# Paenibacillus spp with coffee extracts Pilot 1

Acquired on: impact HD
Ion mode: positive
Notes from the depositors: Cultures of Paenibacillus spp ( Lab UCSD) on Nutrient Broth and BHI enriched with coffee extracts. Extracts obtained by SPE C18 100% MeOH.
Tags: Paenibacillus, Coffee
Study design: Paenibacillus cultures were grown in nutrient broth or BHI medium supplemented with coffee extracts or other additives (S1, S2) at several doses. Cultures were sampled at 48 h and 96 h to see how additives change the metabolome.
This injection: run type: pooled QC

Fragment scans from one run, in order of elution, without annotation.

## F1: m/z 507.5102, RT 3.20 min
70.032	41
102.028	14
110.043	45
116.043	100
120.053	20
129.076	76
130.042	19
136.051	47
169.112	29
175.067	22
217.116	15
226.139	55
227.085	40
231.107	14
244.115	16
245.112	24
266.145	24
326.161	14

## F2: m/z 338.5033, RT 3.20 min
70.030	21
84.049	15
98.945	10
110.043	100
111.046	14
112.058	10
129.076	34
130.062	16
147.089	23
156.053	28
217.113	14
231.108	28
244.151	28
256.947	11
266.147	15
274.961	10
292.974	21
313.096	10

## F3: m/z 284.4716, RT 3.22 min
70.032	19
83.029	6
110.043	100
111.047	7
112.059	7
152.048	6
156.054	52
162.080	9
166.039	7
169.080	10
185.082	7
207.106	12
211.101	52
212.105	6
217.091	11
228.128	18
235.104	34
253.115	8

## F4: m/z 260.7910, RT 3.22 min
70.031	16
93.015	8
98.946	72
110.044	100
111.049	14
112.059	11
116.959	32
130.976	7
134.972	17
152.983	9
156.054	50
162.080	20
176.987	9
190.077	8
194.997	10
207.106	12
217.094	11
235.102	29

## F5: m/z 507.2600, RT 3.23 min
70.032	34
84.013	16
84.048	24
102.026	18
104.024	18
110.043	48
116.043	100
120.054	26
129.077	51
136.052	30
156.054	18
169.111	28
175.068	22
217.116	19
226.137	49
227.085	33
231.110	24
266.148	21

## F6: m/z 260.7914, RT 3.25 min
70.032	18
83.028	7
95.032	7
98.947	74
110.044	100
111.049	11
112.060	10
116.959	32
134.971	12
152.983	8
156.054	32
162.081	16
176.987	10
194.998	9
207.106	13
217.092	8
235.103	25
249.130	7

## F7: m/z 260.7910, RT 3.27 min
70.031	10
83.029	6
95.032	7
98.946	78
104.036	5
110.043	100
111.050	9
112.060	14
116.959	29
120.053	5
134.973	15
152.984	7
156.054	38
162.081	14
194.997	6
207.107	8
235.104	25
249.130	5

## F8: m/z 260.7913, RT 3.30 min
70.032	10
95.030	8
98.946	59
110.043	100
111.049	9
112.059	7
116.959	20
134.972	15
148.988	7
152.983	7
156.055	35
162.080	16
166.039	6
176.987	6
194.998	6
207.106	12
235.103	22
249.131	6

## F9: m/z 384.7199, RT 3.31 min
70.032	37
84.050	30
86.065	12
98.947	11
110.044	100
112.058	14
120.054	26
129.077	35
130.023	15
130.061	13
136.049	20
140.055	11
156.053	18
183.127	17
231.107	79
232.111	14
254.146	14
266.112	13

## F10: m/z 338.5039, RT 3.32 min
70.032	35
84.012	10
84.050	32
98.947	16
110.044	100
120.054	17
129.077	37
130.060	23
136.051	11
147.089	21
156.054	26
217.116	14
231.109	24
235.104	11
244.150	37
266.148	21
274.965	11
292.973	41

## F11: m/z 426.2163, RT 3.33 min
70.031	30
84.050	18
110.043	100
129.077	36
136.052	14
156.054	100
166.038	14
207.105	30
211.100	19
228.129	27
231.109	38
235.104	47
244.109	14
253.115	47
286.153	18
337.199	17
345.127	19
365.196	16

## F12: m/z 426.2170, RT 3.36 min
70.032	19
84.049	27
110.043	100
120.054	20
129.077	48
136.052	15
156.054	89
166.039	15
207.104	24
211.101	45
228.130	42
231.107	39
235.103	46
253.113	37
286.149	15
348.171	17
365.198	22
426.215	12

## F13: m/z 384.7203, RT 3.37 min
70.032	29
84.049	26
86.063	13
101.043	10
110.043	100
112.060	13
120.053	17
129.077	30
130.022	12
152.120	11
156.054	16
231.108	79
235.107	11
237.124	14
246.150	11
251.141	14
254.142	18
319.048	11

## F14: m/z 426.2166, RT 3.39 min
70.032	18
84.048	30
110.044	100
120.056	14
129.077	64
130.024	15
136.051	18
156.055	100
195.072	16
207.106	22
211.100	41
228.129	34
231.107	52
235.104	74
253.115	61
286.150	27
365.196	44
426.218	14

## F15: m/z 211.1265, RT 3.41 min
70.031	43
82.022	9
83.029	21
86.066	15
93.015	22
95.030	5
98.031	33
110.044	100
114.065	12
138.104	31
152.048	6
153.045	5
154.050	42
155.056	6
156.055	9
162.081	8
183.127	11
211.126	19

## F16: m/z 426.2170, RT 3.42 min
70.032	34
84.049	25
110.043	100
120.052	13
129.077	42
156.055	56
166.038	21
207.108	34
211.102	33
228.128	28
231.107	43
235.103	72
253.116	53
286.152	15
337.197	12
348.167	17
354.159	15
365.195	26

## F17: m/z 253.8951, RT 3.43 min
70.032	19
83.029	7
84.050	28
93.015	7
95.033	6
98.945	24
110.043	100
112.059	16
116.959	9
129.077	20
150.946	8
156.055	35
167.098	7
176.098	22
183.130	8
195.096	10
221.121	6
231.109	24

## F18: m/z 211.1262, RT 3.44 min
70.032	63
72.012	6
82.020	9
83.029	22
86.065	10
93.015	23
95.032	12
98.030	33
110.044	100
114.064	15
138.104	37
153.044	10
154.051	41
155.130	7
156.055	14
162.082	9
183.129	20
211.125	38

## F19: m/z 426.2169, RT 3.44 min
70.032	47
84.049	29
86.067	18
110.043	100
120.054	24
129.077	35
136.053	16
147.053	13
156.054	82
207.104	21
211.102	13
228.130	20
231.108	50
235.104	62
253.115	45
286.153	15
348.171	13
365.193	17

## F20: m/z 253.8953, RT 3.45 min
70.032	17
84.049	24
95.029	7
98.032	9
98.945	15
110.044	100
111.048	5
112.060	8
129.077	11
156.054	23
167.095	6
176.096	12
183.128	6
195.093	10
209.120	4
221.118	5
231.108	20
249.119	5

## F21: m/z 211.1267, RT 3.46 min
70.032	57
81.013	8
83.029	32
86.065	13
93.014	23
95.030	12
98.031	24
110.043	100
114.064	12
138.103	28
152.046	8
153.044	8
154.051	51
156.056	7
162.081	9
183.131	9
194.098	6
211.127	30

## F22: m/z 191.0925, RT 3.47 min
70.032	7
83.030	10
84.049	6
98.947	14
110.044	56
112.962	7
116.959	10
130.977	18
138.042	100
148.988	6
150.946	5
166.999	10

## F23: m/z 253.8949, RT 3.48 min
70.032	22
83.028	11
84.049	40
98.946	20
110.044	100
111.046	8
112.059	16
116.961	6
129.077	15
138.041	5
156.054	29
157.055	7
173.967	7
176.098	10
195.093	8
221.121	5
231.109	16
249.123	5

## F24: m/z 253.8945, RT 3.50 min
70.032	27
84.050	24
86.066	7
98.946	27
110.043	100
111.047	9
112.060	8
116.959	12
129.077	31
134.970	11
148.988	7
150.946	13
156.054	39
157.057	9
162.082	9
176.099	19
195.096	8
231.107	30

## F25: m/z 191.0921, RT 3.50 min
83.028	4
86.943	5
95.031	6
98.945	17
100.963	6
110.045	22
111.027	5
112.963	8
123.018	4
130.976	8
138.042	100
148.946	4
148.990	12

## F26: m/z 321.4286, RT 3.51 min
70.031	15
84.013	15
84.049	26
86.065	11
110.043	100
129.077	22
130.025	11
148.988	9
155.068	10
166.039	7
169.078	12
176.096	8
183.130	11
221.125	7
231.108	82
232.111	11
235.105	10
249.119	17

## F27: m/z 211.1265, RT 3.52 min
70.032	37
72.011	7
83.028	21
86.066	10
92.990	5
93.015	19
95.031	12
98.030	23
110.043	100
114.064	17
138.103	29
152.049	4
154.050	38
155.132	7
156.054	9
162.080	9
183.128	9
211.126	21

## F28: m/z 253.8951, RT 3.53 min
70.032	21
84.049	31
98.031	8
98.946	24
110.044	100
112.057	16
116.959	14
129.077	17
148.987	9
156.054	30
176.098	17
195.091	7
197.112	10
221.124	6
231.108	16
232.115	7
235.101	6
249.118	8

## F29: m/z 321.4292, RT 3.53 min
70.031	25
84.014	31
84.049	35
110.043	100
112.057	13
120.054	9
129.078	20
130.027	13
148.988	9
166.040	9
176.097	15
183.130	18
221.125	16
231.108	74
232.109	11
235.103	16
249.121	15
266.150	10

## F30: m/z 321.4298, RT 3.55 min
70.032	36
84.014	17
84.050	40
86.067	9
110.044	100
120.055	9
129.074	15
130.025	14
148.988	10
155.068	10
176.098	11
183.130	17
221.126	9
231.108	77
232.112	9
235.106	10
249.118	16
266.112	15
